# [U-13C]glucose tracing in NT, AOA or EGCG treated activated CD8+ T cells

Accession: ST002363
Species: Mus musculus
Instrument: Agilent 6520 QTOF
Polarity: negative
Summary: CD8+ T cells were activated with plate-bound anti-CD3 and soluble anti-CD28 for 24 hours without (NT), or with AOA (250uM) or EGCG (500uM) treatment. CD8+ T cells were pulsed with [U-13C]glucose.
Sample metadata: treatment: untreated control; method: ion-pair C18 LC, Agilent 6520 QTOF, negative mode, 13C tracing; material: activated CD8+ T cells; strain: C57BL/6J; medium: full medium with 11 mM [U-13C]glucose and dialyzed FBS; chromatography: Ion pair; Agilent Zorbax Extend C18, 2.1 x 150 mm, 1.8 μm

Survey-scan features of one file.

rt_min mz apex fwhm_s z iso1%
2.02 417.011 1.4e3 18 - -
2.02 289.007 1.3e3 9 - -
2.02 399.011 1.3e3 10 - -
2.02 287.005 1.3e3 4 - -
2.02 441.010 1.2e3 9 - -
2.02 305.008 1.2e3 2 - -
2.02 193.060 3.7e3 2 - -
2.02 192.060 1.9e3 1 - -
2.02 177.000 1.7e3 6 - -
2.02 401.011 1.4e3 6 - -
2.02 335.004 1.4e3 10 - -
2.02 433.015 1.3e3 15 - -
2.02 251.002 1.3e3 5 - -
2.02 92.034 2.6e3 2 - -
2.02 161.045 2.3e3 13 - -
2.02 317.006 1.4e3 7 - -
2.02 349.007 1.3e3 9 - -
2.02 415.011 1.3e3 6 - -
2.02 295.000 1.2e3 2 - -
2.02 217.013 1.2e3 1 - -
2.03 71.014 4.6e3 1 - -
2.03 119.019 3.4e3 1 - -
2.03 72.016 1.6e3 1 - -
2.03 73.020 1.4e3 1 - -
2.03 270.023 1.3e3 2 - -
2.03 171.010 1.3e3 3 - -
2.03 413.009 1.2e3 15 - -
2.04 185.006 1.3e3 2 - -
2.05 311.017 1.6e3 1 - -
2.05 159.029 1.4e3 1 - -
2.06 131.034 2.2e3 2 - -
2.06 325.184 2.1e3 2 - -
2.07 311.168 3.4e3 3 1 19
2.07 226.985 3.6e3 3 - -
2.07 153.001 1.8e3 2 - -
2.08 333.093 1.4e3 2 1 23
2.08 297.152 2.2e3 3 1 20
2.09 114.994 1.9e3 7 - -
2.11 282.101 1.9e3 11 - -
2.11 361.004 1.3e3 4 - -
